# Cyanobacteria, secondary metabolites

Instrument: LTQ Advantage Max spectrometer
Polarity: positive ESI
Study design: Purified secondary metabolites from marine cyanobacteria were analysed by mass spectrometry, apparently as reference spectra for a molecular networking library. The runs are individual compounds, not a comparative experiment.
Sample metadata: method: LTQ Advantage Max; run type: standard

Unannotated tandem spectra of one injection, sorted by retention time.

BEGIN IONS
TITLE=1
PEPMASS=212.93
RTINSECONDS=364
73.0266 92
86.1148 163
95.0664 289
97.0196 93
107.0074 119
118.9211 108
127.1090 96
129.0764 106
131.1726 121
135.1223 155
141.1172 93
148.9940 101
153.0931 473
157.0332 158
167.1844 112
171.1017 428
177.1755 627
181.0685 293
182.7851 94
184.8248 101
190.9763 301
195.0369 999
END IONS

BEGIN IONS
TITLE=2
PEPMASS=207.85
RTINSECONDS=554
68.9255 151
93.0070 157
104.9187 739
120.0458 230
140.0915 114
148.1485 999
151.0902 598
151.9649 694
161.9956 539
166.0846 659
167.0029 258
172.1705 489
180.0074 482
187.7788 368
END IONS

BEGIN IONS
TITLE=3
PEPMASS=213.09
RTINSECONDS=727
80.8900 83
83.0041 179
83.9391 78
85.0242 80
113.9937 47
114.9217 63
121.0278 192
123.0298 138
132.9054 63
148.9477 164
153.0336 82
154.9597 177
157.0771 48
167.1249 125
171.2086 122
171.8681 45
181.0142 111
185.1319 71
195.1109 999
END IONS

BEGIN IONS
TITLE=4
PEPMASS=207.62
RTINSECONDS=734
80.9760 86
88.9076 234
105.0431 183
106.9438 70
119.0408 74
123.0323 242
133.1404 220
137.0411 110
138.9087 71
148.0988 352
150.9280 999
152.0962 122
165.1153 129
167.9813 47
176.2149 162
178.7802 465
183.8747 71
185.0088 226
189.0524 562
190.1002 547
201.9311 61
205.0114 65
END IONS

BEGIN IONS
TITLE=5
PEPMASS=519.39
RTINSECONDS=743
376.0774 176
420.0658 999
421.1214 180
473.1573 101
END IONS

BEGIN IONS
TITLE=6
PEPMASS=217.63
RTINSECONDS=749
101.1083 96
104.8667 157
108.9073 264
118.9461 185
129.9280 681
136.0948 270
146.9137 652
148.9444 236
155.0743 660
158.8452 105
161.0746 711
162.1457 91
171.0487 562
173.1619 521
175.1332 502
181.1822 93
189.1079 500
190.0361 862
194.9168 248
199.2453 999
200.1068 194
201.0231 177
END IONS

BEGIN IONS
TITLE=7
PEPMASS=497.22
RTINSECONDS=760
311.0430 302
338.9449 123
357.0879 688
398.1239 66
451.0516 999
452.2004 70
463.0637 82
478.9324 330
END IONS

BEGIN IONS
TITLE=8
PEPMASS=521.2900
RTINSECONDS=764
378.0695 78
421.3110 114
422.0354 999
422.9764 174
475.1561 42
END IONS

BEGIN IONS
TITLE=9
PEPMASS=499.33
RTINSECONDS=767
311.0186 129
312.0857 48
313.0986 210
338.9705 54
341.0191 91
357.1377 213
358.1616 65
359.1329 491
400.1028 77
453.0755 999
454.1147 147
465.1966 68
481.0049 358
481.9680 41
END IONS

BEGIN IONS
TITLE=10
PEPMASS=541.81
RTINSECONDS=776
271.9888 242
291.9954 106
297.9890 265
299.0917 999
309.3624 242
342.1696 47
357.1981 184
361.4421 765
367.2630 231
385.4376 114
394.2205 104
400.6992 135
423.0349 307
458.2107 250
474.7187 166
479.2956 80
495.1906 344
496.1465 216
505.2893 227
523.0168 305
524.1030 471
END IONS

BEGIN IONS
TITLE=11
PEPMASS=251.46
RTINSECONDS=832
85.0513 178
111.9879 266
140.0689 999
END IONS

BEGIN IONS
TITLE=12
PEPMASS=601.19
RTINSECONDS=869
426.0805 103
428.0706 44
458.1100 41
502.0182 999
503.1344 201
525.0748 462
526.0795 116
527.1655 281
528.1552 65
537.1052 47
555.1366 539
556.2169 133
559.2002 46
END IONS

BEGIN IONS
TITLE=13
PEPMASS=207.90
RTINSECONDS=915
64.0061 92
94.9995 163
110.0691 75
129.0364 354
150.1853 321
151.9004 999
154.0776 229
179.0157 183
180.8823 259
184.8424 375
190.1844 679
190.9057 409
204.8277 829
END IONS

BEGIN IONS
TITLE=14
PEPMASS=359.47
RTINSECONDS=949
166.9196 90
185.1335 866
189.9082 114
191.0095 480
192.1573 999
204.8916 73
223.7801 230
229.9915 50
239.2286 88
240.1439 57
246.1169 72
258.8270 115
276.2666 93
297.1620 350
301.0607 116
303.2766 183
315.7646 108
321.1323 160
329.2573 92
335.7710 172
338.3678 74
344.2517 258
END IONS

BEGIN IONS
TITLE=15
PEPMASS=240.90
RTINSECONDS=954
71.9583 43
100.0077 709
101.0257 70
109.9881 101
169.2105 42
212.1572 999
213.2458 212
END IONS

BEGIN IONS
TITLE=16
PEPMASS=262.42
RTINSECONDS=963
112.9310 65
161.1666 62
176.1101 55
187.8289 239
189.0263 141
191.0083 999
205.8935 179
216.9613 86
217.9373 71
228.8688 53
234.2117 62
235.2006 105
238.2827 142
238.9994 57
244.2684 202
248.3076 50
END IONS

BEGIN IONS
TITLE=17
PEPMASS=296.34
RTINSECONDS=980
99.0690 42
198.1863 999
220.0072 177
238.2447 958
264.2161 57
END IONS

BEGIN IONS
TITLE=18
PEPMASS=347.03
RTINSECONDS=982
119.9806 75
159.1649 233
168.0646 350
179.0793 154
203.0875 447
205.1341 113
218.7938 155
236.9469 236
252.9085 77
257.3157 206
275.2892 170
278.7224 999
311.1217 255
318.3866 315
323.1129 148
328.3469 193
329.3267 203
335.2036 416
END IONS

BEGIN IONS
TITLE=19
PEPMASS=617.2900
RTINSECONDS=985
474.2179 250
475.2599 59
518.0664 999
519.1285 236
571.1685 48
END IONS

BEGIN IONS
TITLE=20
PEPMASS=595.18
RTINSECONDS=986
451.1270 153
478.9995 292
497.1482 999
549.1495 48
577.0939 43
END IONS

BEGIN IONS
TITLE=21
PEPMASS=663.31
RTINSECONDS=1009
337.0091 596
338.1130 74
421.0804 49
545.5292 73
546.1716 226
547.2405 45
564.2074 999
565.2938 264
END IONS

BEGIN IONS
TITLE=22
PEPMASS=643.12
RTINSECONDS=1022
480.0492 44
480.9644 45
497.0657 44
498.0968 78
499.1273 46
524.3059 52
525.0771 112
526.1303 120
624.1694 999
625.1500 616
END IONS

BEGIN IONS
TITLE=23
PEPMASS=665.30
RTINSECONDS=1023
447.2433 114
448.2195 137
449.2291 79
463.1708 60
464.2132 176
465.2089 115
518.1782 62
519.2477 218
520.2092 159
546.1465 44
547.1421 180
548.1351 112
564.3817 317
565.2278 999
566.1630 647
567.1177 133
646.2919 397
647.2719 224
648.3701 45
END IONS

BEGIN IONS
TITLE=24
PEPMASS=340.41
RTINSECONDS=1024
201.0880 129
212.9091 56
267.8708 162
276.3040 121
277.0426 128
322.7652 71
326.0354 204
331.2369 999
332.1309 44
END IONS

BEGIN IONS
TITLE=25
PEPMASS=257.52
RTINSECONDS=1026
87.9014 999
89.0252 378
101.9173 203
103.0345 60
212.1175 74
241.0466 53
END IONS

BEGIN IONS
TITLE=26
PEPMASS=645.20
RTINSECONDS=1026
481.9183 41
483.0748 73
500.0272 57
500.9706 74
502.2045 73
526.9631 93
527.9324 167
546.0759 324
547.1118 53
625.3577 61
626.1332 596
627.0989 999
END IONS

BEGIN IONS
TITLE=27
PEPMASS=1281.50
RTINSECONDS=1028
451.1129 92
479.0044 128
496.4614 99
497.2159 168
524.0667 192
623.1683 340
640.9672 999
END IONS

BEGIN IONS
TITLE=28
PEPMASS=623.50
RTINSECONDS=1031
357.0471 46
451.1211 167
478.9586 312
497.0894 999
498.1126 54
577.1407 68
605.0116 51
END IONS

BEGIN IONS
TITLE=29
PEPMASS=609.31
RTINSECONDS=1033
451.0441 164
479.0131 317
497.1728 999
563.2131 42
591.0259 46
END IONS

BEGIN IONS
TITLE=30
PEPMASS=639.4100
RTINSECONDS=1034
283.0571 60
311.2387 57
357.1187 40
449.1364 90
465.1089 67
467.1716 53
495.0623 999
496.1126 49
513.0831 270
593.1223 298
594.3251 60
621.1760 221
END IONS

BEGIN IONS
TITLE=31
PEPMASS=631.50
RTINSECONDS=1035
488.2463 252
489.2257 69
532.1031 999
533.1184 253
585.1745 50
END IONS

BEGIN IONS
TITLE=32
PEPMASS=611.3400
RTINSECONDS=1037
452.3026 58
453.1909 184
480.0727 71
481.0272 406
497.2926 57
498.7049 658
499.3369 999
565.2592 100
593.0942 89
END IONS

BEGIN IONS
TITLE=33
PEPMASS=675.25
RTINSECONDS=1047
531.5494 42
532.2531 477
533.3137 113
576.1199 999
577.2589 247
629.2739 130
657.0890 137
END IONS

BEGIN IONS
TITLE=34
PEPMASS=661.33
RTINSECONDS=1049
418.0589 46
517.1479 999
518.2545 208
535.1934 42
562.1074 674
563.1726 152
615.2109 48
END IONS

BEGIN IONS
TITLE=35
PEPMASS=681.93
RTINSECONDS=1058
311.0740 332
357.1654 97
437.2508 162
451.2947 150
454.4903 101
472.5543 179
478.9272 384
480.1722 92
496.9495 532
536.7188 175
582.0978 199
584.0700 156
608.5284 123
609.1511 999
611.8615 130
635.2863 247
636.2187 115
639.2667 139
643.2678 181
645.0608 207
655.1307 129
663.0065 106
END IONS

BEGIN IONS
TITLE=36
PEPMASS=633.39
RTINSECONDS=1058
461.1396 97
488.2765 42
489.0717 124
490.1752 193
491.3125 54
507.2108 115
533.2863 180
534.0875 999
535.2085 241
END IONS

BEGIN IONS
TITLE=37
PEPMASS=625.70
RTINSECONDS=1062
453.0932 185
454.2363 43
480.1878 92
481.0353 395
482.0896 48
498.3025 203
499.1547 999
500.0927 113
607.0588 67
END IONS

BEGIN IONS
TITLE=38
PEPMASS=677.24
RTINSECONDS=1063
393.1152 195
432.1281 72
433.0638 109
434.0645 77
435.1596 306
436.1396 58
531.1865 304
532.1887 999
533.1647 607
534.1390 102
576.2777 56
577.1267 170
578.0964 129
630.2170 41
631.2493 75
END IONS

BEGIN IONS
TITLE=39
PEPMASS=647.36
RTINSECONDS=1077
503.3418 75
504.2348 235
505.3084 53
547.3568 202
548.1448 999
549.1113 231
601.2496 57
END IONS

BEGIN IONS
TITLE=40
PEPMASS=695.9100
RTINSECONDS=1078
552.0675 489
605.0327 176
623.0493 641
649.0162 65
658.9619 40
663.2958 43
678.1063 999
END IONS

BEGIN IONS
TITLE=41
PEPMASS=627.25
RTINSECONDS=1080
313.1161 53
359.2215 46
453.3282 104
454.1864 198
455.1444 155
481.0678 87
482.0349 279
483.1187 169
498.3089 69
499.2981 508
500.1917 999
501.1557 792
580.0275 151
581.2551 85
607.9830 122
609.0283 60
END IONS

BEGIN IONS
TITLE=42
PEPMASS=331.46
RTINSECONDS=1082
193.2009 917
218.1126 321
224.9236 222
235.0846 239
237.1144 371
238.1135 979
247.9570 318
252.7804 999
259.7621 694
291.0055 755
299.0131 603
END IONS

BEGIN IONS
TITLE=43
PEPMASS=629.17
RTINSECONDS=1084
313.0672 125
314.1049 69
341.7697 58
343.1705 51
359.0403 40
360.3079 100
362.3954 55
455.1317 133
456.0269 274
457.1551 212
482.1185 43
483.1149 114
483.9997 214
485.1005 82
499.9050 109
501.1218 519
502.0910 999
503.0707 782
582.1520 120
583.2576 214
610.2744 217
611.1843 47
END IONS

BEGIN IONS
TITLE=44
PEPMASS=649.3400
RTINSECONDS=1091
505.3717 65
506.2528 176
548.1683 68
549.2243 321
550.1228 999
551.0990 82
603.2847 87
END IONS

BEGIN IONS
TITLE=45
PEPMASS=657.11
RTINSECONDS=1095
211.9503 50
311.0233 281
338.9542 86
357.2009 442
451.0981 70
479.1488 503
512.0300 43
558.2019 68
611.1340 999
639.0455 190
END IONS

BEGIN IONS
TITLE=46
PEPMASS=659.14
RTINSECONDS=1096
212.0458 85
311.1080 347
312.0829 113
313.0915 50
338.9359 102
339.9247 88
357.1177 499
358.1141 263
359.2014 111
451.0915 63
452.0890 47
463.1618 42
479.0999 460
480.0977 488
481.1672 102
559.0670 53
560.1035 64
612.1301 936
613.1636 999
640.1178 207
641.0251 182
END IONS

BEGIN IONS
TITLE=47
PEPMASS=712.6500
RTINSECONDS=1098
325.1058 53
403.1646 59
437.3242 65
513.2141 130
516.8079 108
517.6815 143
529.3798 87
551.4124 56
567.8574 55
569.2079 72
576.2202 152
585.2063 56
586.2296 58
587.0358 115
595.0641 70
640.7790 84
665.9731 104
668.7289 56
675.2662 51
677.0391 999
679.5715 57
697.5057 157
END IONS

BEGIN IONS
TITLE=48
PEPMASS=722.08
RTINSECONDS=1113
451.2345 47
478.9280 239
550.1533 66
577.1412 344
578.0358 453
596.1989 612
605.0171 999
676.1951 74
704.0597 165
END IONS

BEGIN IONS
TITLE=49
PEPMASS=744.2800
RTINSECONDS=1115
546.1393 105
599.3003 295
600.3105 98
617.1884 45
627.1535 67
645.2745 999
646.2419 265
698.3235 158
699.4230 43
END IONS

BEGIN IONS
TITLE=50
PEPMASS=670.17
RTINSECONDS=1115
300.0498 79
327.9687 55
346.1166 378
347.1878 53
451.1302 44
463.1293 99
479.0525 115
497.1231 773
498.1522 169
509.0542 44
525.0059 841
526.0446 180
543.0861 999
544.1327 266
623.0624 78
624.1528 41
651.0394 81
END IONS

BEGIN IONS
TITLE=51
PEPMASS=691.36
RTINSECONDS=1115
548.2787 394
549.2374 110
592.1315 999
593.1509 259
645.1879 150
646.2430 49
END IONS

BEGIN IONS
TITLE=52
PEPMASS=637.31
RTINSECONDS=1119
465.0735 179
492.9663 332
511.0714 999
591.2957 53
END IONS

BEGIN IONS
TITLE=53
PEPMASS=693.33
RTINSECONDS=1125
550.2307 377
551.2209 115
594.1157 999
595.1072 250
647.2273 400
648.3574 125
END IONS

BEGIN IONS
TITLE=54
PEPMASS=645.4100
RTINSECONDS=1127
502.2666 250
503.2520 58
546.0900 999
547.1250 222
599.2197 65
END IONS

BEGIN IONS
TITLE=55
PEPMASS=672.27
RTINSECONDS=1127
527.0175 41
545.1075 999
546.1091 415
572.0944 73
623.1659 90
624.1385 60
643.1257 251
644.1042 160
END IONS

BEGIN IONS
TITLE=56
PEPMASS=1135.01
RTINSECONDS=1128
367.9380 77
395.8757 135
463.2326 57
481.1921 60
495.0814 145
497.1731 255
513.0709 59
606.8622 72
639.3239 137
863.9847 89
873.8551 77
891.9874 242
918.9158 62
963.1074 118
990.2084 483
991.0510 481
1009.1095 206
1017.4197 69
1018.1058 999
1036.0900 88
1089.0447 107
1116.9556 312
END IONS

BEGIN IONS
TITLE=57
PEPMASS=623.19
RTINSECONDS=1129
451.1259 156
479.0117 265
497.0987 999
577.1029 53
END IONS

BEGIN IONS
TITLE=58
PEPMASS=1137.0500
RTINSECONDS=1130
395.9189 124
497.1652 283
498.1693 222
512.9113 116
608.1241 124
639.0237 170
640.2623 200
893.0704 339
894.1927 126
963.9983 124
990.9441 432
991.9706 999
993.1246 371
1009.2987 169
1010.1241 204
1011.1656 169
1018.0214 133
1019.0465 895
1020.0448 685
1090.1272 115
1118.1338 471
1119.3323 179
END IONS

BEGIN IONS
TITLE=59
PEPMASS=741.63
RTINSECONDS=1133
380.3218 999
381.4132 185
439.3782 215
440.5007 44
END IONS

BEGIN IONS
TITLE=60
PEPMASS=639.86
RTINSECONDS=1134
453.0824 179
480.1997 55
481.0464 297
495.0965 50
497.3152 51
498.3603 254
499.1191 999
500.0193 195
513.1158 54
593.1217 74
621.0795 79
END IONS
